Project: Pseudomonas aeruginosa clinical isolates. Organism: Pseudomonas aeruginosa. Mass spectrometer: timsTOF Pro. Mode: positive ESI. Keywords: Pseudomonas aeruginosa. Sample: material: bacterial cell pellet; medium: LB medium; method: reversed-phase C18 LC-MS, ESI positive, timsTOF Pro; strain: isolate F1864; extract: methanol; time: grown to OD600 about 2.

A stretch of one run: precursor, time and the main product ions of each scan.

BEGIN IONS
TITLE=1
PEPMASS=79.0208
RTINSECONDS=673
45.9860 3
46.9935 3
48.9760 5
60.9865 4
61.0111 8
62.0162 6
62.9896 11
63.9970 100
76.9985 3
79.0203 35
END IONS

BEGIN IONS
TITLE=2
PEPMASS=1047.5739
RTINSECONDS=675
70.0641 13
86.0957 50
87.1006 16
102.0542 10
120.0817 10
129.1023 22
136.0745 10
159.0945 12
181.0628 9
199.1068 18
211.1477 12
227.1031 11
318.1693 11
616.3035 10
819.4580 10
990.5356 14
991.0313 10
1033.6312 10
1033.8069 9
1034.4718 11
1037.0948 11
1047.5757 100
END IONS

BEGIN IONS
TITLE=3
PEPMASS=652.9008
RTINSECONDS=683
70.0642 100
72.0795 9
115.0906 17
120.0818 12
132.1048 13
136.0773 11
155.0819 14
186.1265 9
229.1457 10
244.1270 25
264.1755 36
329.1243 10
337.2273 10
360.1861 10
408.7548 10
473.2808 24
474.2817 10
569.6430 10
574.1169 10
599.3215 10
620.3828 15
626.9285 9
END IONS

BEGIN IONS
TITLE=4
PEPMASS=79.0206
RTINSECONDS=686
46.9935 13
48.9740 15
60.9854 4
61.0104 22
62.0175 8
62.9868 4
63.9970 100
64.9991 4
79.0206 58
END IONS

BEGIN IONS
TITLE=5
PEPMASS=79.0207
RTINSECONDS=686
45.9737 1
46.9934 12
48.9719 2
50.0144 2
53.0381 2
60.4802 5
60.9718 2
61.0098 13
62.0173 10
62.9888 3
63.9971 100
64.9751 1
72.9350 1
79.0208 50
END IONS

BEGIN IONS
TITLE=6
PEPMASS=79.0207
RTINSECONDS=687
46.9945 8
48.9735 2
56.9662 3
61.0105 12
62.0182 6
62.9880 6
63.9970 100
64.6634 1
64.9711 1
74.4835 3
79.0206 45
END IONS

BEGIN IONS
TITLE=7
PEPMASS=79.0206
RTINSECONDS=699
46.9941 6
48.9735 2
51.4747 2
58.0283 2
61.0106 11
62.0172 9
62.9900 3
63.9970 100
64.9671 2
64.9975 2
79.0208 41
END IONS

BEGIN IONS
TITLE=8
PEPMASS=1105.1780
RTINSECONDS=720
86.0953 100
101.0721 29
131.1195 16
172.1149 18
177.0871 38
195.0756 18
197.1324 16
217.1388 52
240.1421 15
242.1472 17
244.0952 24
282.1114 15
329.1809 19
591.3107 30
615.3287 18
664.8453 16
666.8320 20
688.3301 15
1053.1547 18
1082.3696 19
1089.2736 21
1099.6737 19
END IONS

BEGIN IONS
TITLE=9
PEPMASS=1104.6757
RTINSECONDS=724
84.0525 33
86.0943 72
87.0988 41
101.0728 36
104.0527 100
167.0818 35
177.0896 38
187.1425 35
201.0877 55
217.1371 52
242.1484 51
321.0905 52
373.2102 33
592.3171 39
706.3885 41
825.5700 40
848.4423 38
872.9366 33
1058.1746 34
1068.5380 37
1096.0846 44
1104.6815 59
END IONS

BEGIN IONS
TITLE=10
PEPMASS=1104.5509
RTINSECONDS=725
72.0810 36
86.0964 100
129.1053 51
151.1228 36
169.1343 79
172.1164 47
212.1431 36
217.1363 78
240.1414 36
245.1335 58
340.1613 53
449.2267 42
583.3315 58
666.3290 45
667.6857 41
727.3972 37
970.1270 37
1029.1504 38
1034.5459 52
1095.5691 37
1096.5774 41
1104.5474 64
END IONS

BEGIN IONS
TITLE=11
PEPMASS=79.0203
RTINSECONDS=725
46.9936 10
48.9730 2
61.0097 17
62.0177 8
62.9900 9
63.9975 100
64.9976 2
79.0210 58
END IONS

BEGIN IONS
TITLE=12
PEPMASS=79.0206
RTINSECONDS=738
45.9867 2
46.9948 4
47.9657 1
58.9875 3
61.0103 20
62.0196 5
62.9893 5
63.9974 100
65.4786 2
72.9915 2
79.0209 40
END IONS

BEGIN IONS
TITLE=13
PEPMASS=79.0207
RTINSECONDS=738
46.9940 6
48.9728 2
50.9715 2
51.0216 1
59.9774 3
60.9746 2
60.9903 2
61.0101 11
61.6111 1
62.0209 2
62.9915 2
63.9973 100
64.7171 1
64.9991 4
69.4859 2
77.5054 3
79.0210 45
END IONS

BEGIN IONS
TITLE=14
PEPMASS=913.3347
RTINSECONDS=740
70.0648 3
74.0582 2
86.0960 4
103.0545 3
163.1230 2
168.1386 2
169.0953 2
205.0546 2
212.1473 2
343.0830 8
344.0834 2
369.0635 45
370.0623 3
468.1235 2
468.1673 100
469.1708 22
470.1667 6
471.1632 2
484.1385 2
490.1509 2
570.1253 2
813.7120 2
END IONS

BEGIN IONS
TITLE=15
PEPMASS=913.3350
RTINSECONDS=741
70.0639 2
150.0675 1
267.1307 1
325.0616 1
343.0815 11
344.0872 2
359.0445 1
369.0634 47
370.0669 9
371.0638 3
416.1100 2
468.1684 100
469.1713 26
470.1655 6
486.1623 1
753.0344 1
END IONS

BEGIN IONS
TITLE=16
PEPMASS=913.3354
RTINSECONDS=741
321.1047 1
343.0841 13
344.0861 3
369.0628 58
370.0659 8
371.0562 2
468.1683 100
469.1715 24
470.1701 5
471.1742 2
END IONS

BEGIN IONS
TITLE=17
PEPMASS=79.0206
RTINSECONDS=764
46.9946 9
48.6772 3
50.1056 2
58.9874 5
61.0089 21
62.0152 5
62.9903 4
63.9971 100
68.9816 5
79.0212 28
END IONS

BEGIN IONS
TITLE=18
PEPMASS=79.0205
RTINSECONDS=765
46.9935 25
47.9663 3
48.9728 2
60.9719 3
61.0102 16
62.0193 2
62.9882 3
63.9975 100
64.6829 1
79.0205 28
END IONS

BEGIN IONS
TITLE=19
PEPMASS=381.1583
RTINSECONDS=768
70.0670 12
72.0818 15
77.0377 68
78.0418 9
95.0493 8
96.0831 8
105.0341 100
105.0459 37
106.0359 15
132.0571 9
135.0662 9
160.0523 12
167.0604 17
177.0697 11
187.1061 15
217.1439 8
231.1236 12
251.0753 10
295.1139 9
318.8583 8
330.0571 8
337.1217 10
END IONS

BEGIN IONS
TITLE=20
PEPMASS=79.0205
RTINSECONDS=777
46.9937 26
48.9744 7
51.0226 5
59.9766 8
60.4822 5
61.0101 6
62.0170 7
62.9891 14
63.9970 100
79.0207 30
END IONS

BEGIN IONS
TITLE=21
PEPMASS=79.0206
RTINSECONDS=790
45.9863 3
46.9937 12
48.9738 11
61.0102 15
62.0189 9
62.9899 7
63.9972 100
64.2940 2
72.9897 5
79.0204 23
END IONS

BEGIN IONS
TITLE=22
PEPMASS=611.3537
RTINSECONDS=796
57.0689 14
60.0433 13
62.9820 13
70.0657 14
98.0601 12
173.0886 8
175.0323 17
179.1485 11
240.1279 10
245.0822 13
246.0674 7
263.0863 12
299.1623 100
300.1689 23
317.1729 94
318.1808 13
319.1166 9
319.1751 10
346.1443 9
353.1836 13
371.9740 7
611.3547 7
END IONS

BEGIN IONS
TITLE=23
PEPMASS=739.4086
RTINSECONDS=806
58.0274 12
70.0650 97
71.0672 19
128.9555 9
130.0857 8
183.1499 20
184.0692 7
188.0477 69
189.0510 9
211.1465 18
229.1553 100
230.1523 7
232.1296 8
253.1634 7
301.1397 14
302.1339 10
306.1756 8
333.1703 9
398.1806 10
441.2503 8
473.2695 7
537.7404 7
END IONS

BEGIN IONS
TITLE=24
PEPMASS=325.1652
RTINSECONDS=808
67.9893 17
99.0792 9
128.0526 7
130.0502 18
130.8885 9
132.9890 8
140.0516 48
146.0276 9
148.0780 9
167.0605 100
167.8688 5
185.1619 11
193.0776 16
195.0588 14
209.1140 11
213.0645 16
233.1533 7
237.8789 8
280.1460 62
281.1469 46
308.1401 7
END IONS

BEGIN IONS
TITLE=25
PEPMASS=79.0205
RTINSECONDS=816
46.9938 35
48.9383 4
48.9729 12
51.4755 23
61.0105 14
62.9898 19
63.9976 100
69.4863 11
77.0385 9
77.0450 9
79.0201 85
END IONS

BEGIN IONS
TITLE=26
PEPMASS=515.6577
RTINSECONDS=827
71.0678 18
81.0690 15
93.0676 12
98.0595 11
132.0473 15
136.0622 100
137.0589 13
149.0797 14
173.9536 12
175.0344 13
188.0310 12
208.9801 14
220.9175 22
262.1312 12
274.9064 13
282.8759 13
288.9472 16
300.8794 15
300.8956 18
332.0109 12
386.8473 12
428.0029 12
END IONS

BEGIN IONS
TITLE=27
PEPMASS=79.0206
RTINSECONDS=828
46.9946 9
48.9741 9
51.1100 11
61.0090 8
62.0180 18
62.9898 9
63.9972 100
64.4781 2
64.5563 1
72.9906 7
79.0210 55
END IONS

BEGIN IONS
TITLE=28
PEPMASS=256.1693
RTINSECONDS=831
85.1048 4
105.0328 10
116.0479 4
120.9989 4
127.0531 5
128.0632 8
143.0751 4
144.0450 8
145.0526 10
150.0912 5
155.0703 7
156.0789 8
159.0670 18
166.0688 10
168.0802 18
172.0737 5
183.0683 6
184.0768 76
185.0813 25
186.0842 8
198.0894 6
256.1690 100
END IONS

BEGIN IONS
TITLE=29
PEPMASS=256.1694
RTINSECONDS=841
72.0455 5
107.0854 3
120.0446 7
130.0639 9
144.0477 5
145.0529 6
154.0659 3
156.0812 4
159.0685 13
160.0719 4
167.0725 9
168.0823 19
170.0592 3
172.0748 11
173.0800 3
183.0668 9
184.0757 75
185.0824 23
186.0888 4
189.1689 3
238.2532 2
256.1700 100
END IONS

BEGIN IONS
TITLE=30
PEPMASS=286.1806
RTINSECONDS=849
72.0795 9
80.9467 7
82.9441 6
104.0568 6
129.0713 9
144.0439 9
159.0711 9
162.0583 8
168.0817 8
170.0644 8
173.0842 7
175.0612 8
183.0683 8
185.0828 8
186.0977 7
188.0690 8
193.0337 10
198.0903 7
204.8860 9
214.0875 7
255.1801 7
286.1795 100
END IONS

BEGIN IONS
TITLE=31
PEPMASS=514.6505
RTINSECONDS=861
67.0531 9
69.0698 12
70.0631 13
83.0829 13
90.9758 9
119.0345 22
124.0742 26
136.0623 100
137.0661 11
190.0733 9
220.9218 16
220.9896 11
234.9468 11
237.2177 8
243.1167 14
246.9365 13
261.1246 10
262.9436 12
282.8707 9
337.1367 11
398.0587 10
487.0272 14
END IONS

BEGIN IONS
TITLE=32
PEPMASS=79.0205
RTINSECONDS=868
46.9945 38
48.9725 14
61.0097 12
62.0182 11
62.9621 11
62.9883 15
63.9975 100
65.9930 8
END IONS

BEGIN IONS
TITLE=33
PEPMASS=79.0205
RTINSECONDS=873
46.9935 5
47.0347 2
48.9734 15
50.9724 4
60.4787 5
61.0100 13
62.0175 6
62.9883 3
63.9974 100
64.9976 3
65.4793 7
77.0369 2
79.0212 52
END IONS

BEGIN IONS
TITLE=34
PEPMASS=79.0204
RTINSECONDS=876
45.3787 4
62.9883 12
63.9968 100
72.9414 13
74.4835 12
79.0194 39
END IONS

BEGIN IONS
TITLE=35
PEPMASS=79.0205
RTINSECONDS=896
48.9737 5
61.0106 16
62.0180 20
62.9893 8
63.9971 100
79.0217 15
END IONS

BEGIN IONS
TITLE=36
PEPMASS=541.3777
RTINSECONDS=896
80.9471 1
142.0628 1
156.0806 1
158.0599 2
159.0681 35
160.0723 2
168.0802 5
170.0602 1
172.0754 13
173.0832 6
184.0765 37
185.0833 23
186.0903 4
198.0925 1
200.1105 1
214.1158 1
270.1857 78
271.1889 21
272.2011 100
273.2036 8
END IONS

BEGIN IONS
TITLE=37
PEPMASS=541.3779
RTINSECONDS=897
130.0648 1
158.0621 2
159.0683 39
160.0745 5
168.0811 3
172.0761 18
173.0818 5
182.0957 1
184.0761 36
185.0828 32
186.0909 10
198.0913 5
200.1087 2
270.1855 77
271.1890 21
272.2011 100
273.2047 13
END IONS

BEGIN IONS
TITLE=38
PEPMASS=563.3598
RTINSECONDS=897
81.0678 6
158.0591 5
159.0713 6
185.0823 3
186.9926 4
252.1990 6
254.1720 4
274.2106 3
290.1975 5
292.1663 100
293.1334 7
293.1712 32
293.2007 5
294.1829 98
295.1146 4
295.1858 20
312.2198 6
372.0246 4
449.3661 5
458.8443 4
459.8546 5
495.9461 5
END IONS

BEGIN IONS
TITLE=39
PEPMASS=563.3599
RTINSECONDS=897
80.9475 3
112.0647 5
158.0594 3
159.0668 3
161.9522 2
164.9192 4
171.0345 3
172.0736 3
184.0760 5
224.0539 3
263.1317 3
270.1827 8
277.2740 2
292.1226 5
292.1696 42
293.1703 21
293.2082 3
293.8428 4
294.1833 100
294.2145 5
295.1860 15
505.1354 3
END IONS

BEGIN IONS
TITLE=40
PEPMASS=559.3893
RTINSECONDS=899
120.0451 3
121.0485 2
130.0650 4
144.0456 4
158.0603 4
159.0684 53
160.0717 5
162.0549 4
168.0800 6
172.0768 10
173.0811 3
184.0781 5
186.0911 12
214.1259 3
270.1861 13
271.1900 3
272.2014 100
273.2036 15
274.2104 3
288.1958 45
289.2009 8
290.2032 3
END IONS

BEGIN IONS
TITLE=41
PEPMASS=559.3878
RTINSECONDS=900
57.0692 3
119.0667 2
130.0654 4
159.0680 55
160.0723 8
162.0532 5
172.0631 2
172.0764 13
173.0813 4
175.0622 3
184.0759 4
186.0900 9
200.1087 5
214.9138 3
240.9196 3
270.1861 7
271.1907 3
272.2016 100
273.2073 14
288.1957 61
289.1993 14
370.4233 3
END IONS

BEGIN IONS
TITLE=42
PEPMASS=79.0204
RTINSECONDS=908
46.9947 14
60.4789 14
62.0168 11
63.9973 100
79.0200 51
END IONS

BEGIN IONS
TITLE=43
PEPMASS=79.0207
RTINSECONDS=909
45.9860 12
46.9936 17
61.0103 7
62.0180 17
62.9907 25
63.9972 100
79.0205 45
END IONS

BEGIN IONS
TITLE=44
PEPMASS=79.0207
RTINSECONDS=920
46.9939 8
51.4751 5
61.0102 16
62.0166 8
63.9968 100
64.4210 2
79.0201 25
END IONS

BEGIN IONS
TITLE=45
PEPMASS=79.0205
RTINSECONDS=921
46.1469 5
47.0002 13
48.9743 22
61.0089 9
62.9885 9
63.9969 100
64.9688 10
77.0385 8
79.0202 46
END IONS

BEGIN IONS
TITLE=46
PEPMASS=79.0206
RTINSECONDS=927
46.9951 43
47.9929 8
47.9983 9
48.9734 35
54.4954 10
55.9562 9
56.1887 3
61.0099 15
62.0175 6
62.9881 13
63.9970 100
64.9739 9
65.0013 7
65.9943 7
68.4997 10
77.0357 8
END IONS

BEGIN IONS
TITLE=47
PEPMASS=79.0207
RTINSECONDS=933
45.9850 13
46.9938 18
59.9767 13
60.9731 10
61.0088 23
62.9907 10
63.2651 4
63.9968 100
64.9826 5
79.0203 43
END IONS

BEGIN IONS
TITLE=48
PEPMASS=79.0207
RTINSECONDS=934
46.9932 15
58.9863 13
61.0090 20
63.9973 100
79.0212 33
END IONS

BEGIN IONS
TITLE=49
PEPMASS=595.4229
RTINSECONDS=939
105.0371 4
129.9877 3
156.9528 3
158.0646 4
159.0680 57
160.0741 17
161.0757 4
172.0767 57
173.0823 11
184.0783 5
200.1072 4
211.1372 4
211.9630 3
220.9319 4
248.9053 3
272.1277 3
298.2167 100
299.2205 22
403.0680 3
463.0533 3
475.9803 3
516.2244 3
END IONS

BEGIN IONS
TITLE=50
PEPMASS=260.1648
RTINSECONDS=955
97.0648 10
115.0752 10
134.0953 12
135.0295 10
144.0009 8
146.0593 37
147.0689 26
155.0881 12
166.0666 11
171.1030 7
175.0617 28
180.0918 10
188.0716 13
203.1829 11
260.1625 100
END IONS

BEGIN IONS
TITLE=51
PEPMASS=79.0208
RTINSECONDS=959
48.9736 11
61.0097 28
63.9970 100
64.1934 5
69.4871 10
76.6552 4
79.0214 64
END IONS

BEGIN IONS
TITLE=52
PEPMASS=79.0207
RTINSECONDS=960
47.3053 5
47.9931 15
61.0098 12
62.0202 13
63.9968 100
65.4775 13
79.0204 42
END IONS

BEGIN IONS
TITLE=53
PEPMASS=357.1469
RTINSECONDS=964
73.0837 14
80.9471 7
93.0690 23
108.0882 8
117.0358 7
123.1158 14
136.9309 10
156.1024 16
162.9727 11
174.1357 9
220.9355 7
259.2166 13
265.2181 9
313.1750 11
315.1752 8
327.1755 6
357.1483 100
END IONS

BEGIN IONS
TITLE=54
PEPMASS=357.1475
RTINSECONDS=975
70.0637 13
77.0232 12
79.0012 13
81.0210 12
82.0276 17
82.9454 10
90.9755 13
141.0900 7
144.9317 10
185.0666 13
193.1149 11
213.9595 7
244.1318 8
274.8879 7
275.1535 5
287.1187 7
295.0233 7
297.2726 8
299.1672 6
332.3073 5
339.2392 7
357.1472 100
END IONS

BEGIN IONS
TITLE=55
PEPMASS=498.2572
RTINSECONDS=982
67.0507 6
69.0309 13
90.9759 15
124.1215 10
124.9376 54
136.0611 9
142.9500 9
156.9550 10
157.1003 8
164.9193 11
167.9785 28
172.1328 9
185.9912 41
189.1050 11
197.0771 9
220.1314 8
243.1293 7
250.8342 7
412.0468 7
437.2074 15
438.2097 12
498.2538 100
END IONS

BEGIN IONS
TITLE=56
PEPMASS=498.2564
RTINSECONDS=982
90.9760 10
93.0699 8
124.9382 59
142.9459 13
158.9666 15
167.9790 25
169.1055 10
185.9752 14
185.9886 18
194.1200 12
226.9393 13
226.9558 10
270.8728 8
348.1706 7
353.2654 7
454.3436 9
456.2223 14
457.2284 7
498.2562 100
END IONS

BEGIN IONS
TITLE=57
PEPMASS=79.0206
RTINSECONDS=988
46.9933 18
58.9875 10
60.9742 8
61.0101 15
63.9978 100
74.7296 4
77.0368 10
79.0208 43
END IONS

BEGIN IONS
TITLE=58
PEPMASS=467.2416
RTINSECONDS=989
80.0610 11
101.0587 13
120.0815 16
170.9652 8
216.0648 7
238.2273 10
257.0757 9
326.2758 5
377.1937 7
409.7438 7
451.2594 6
467.2405 100
END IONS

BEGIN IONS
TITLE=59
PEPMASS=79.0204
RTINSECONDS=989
46.9939 9
49.3539 7
61.0105 36
61.5676 5
62.9893 23
63.9973 100
64.4036 6
79.0224 52
END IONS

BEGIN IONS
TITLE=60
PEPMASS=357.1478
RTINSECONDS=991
63.0065 10
81.0302 9
85.1022 10
90.9748 16
101.0610 23
105.0727 12
121.0715 7
158.9743 14
175.0386 9
200.8768 10
220.9332 6
230.1018 7
308.1624 7
329.2324 9
338.1033 11
357.1465 100
END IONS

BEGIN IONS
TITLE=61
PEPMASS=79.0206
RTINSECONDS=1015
48.9746 33
56.9638 14
61.0099 42
62.9899 23
63.9973 100
64.5493 5
70.9793 10
79.0207 57
END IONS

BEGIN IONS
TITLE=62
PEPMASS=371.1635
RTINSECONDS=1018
60.0795 12
74.0570 8
82.9452 7
106.0889 7
109.0998 8
118.0740 7
125.9123 3
147.1169 10
223.9893 7
271.2266 6
283.2648 9
311.1435 4
371.1637 100
END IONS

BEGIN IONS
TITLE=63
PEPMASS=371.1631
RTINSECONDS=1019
55.0523 10
67.0546 11
80.9471 7
96.9917 6
99.0818 9
107.0857 12
118.9200 7
136.0604 6
142.0624 8
157.0835 7
170.0970 8
187.0223 7
188.0684 19
189.0722 12
250.2199 7
254.1193 10
283.2600 6
284.1216 10
294.1835 5
337.2908 6
371.1638 100
END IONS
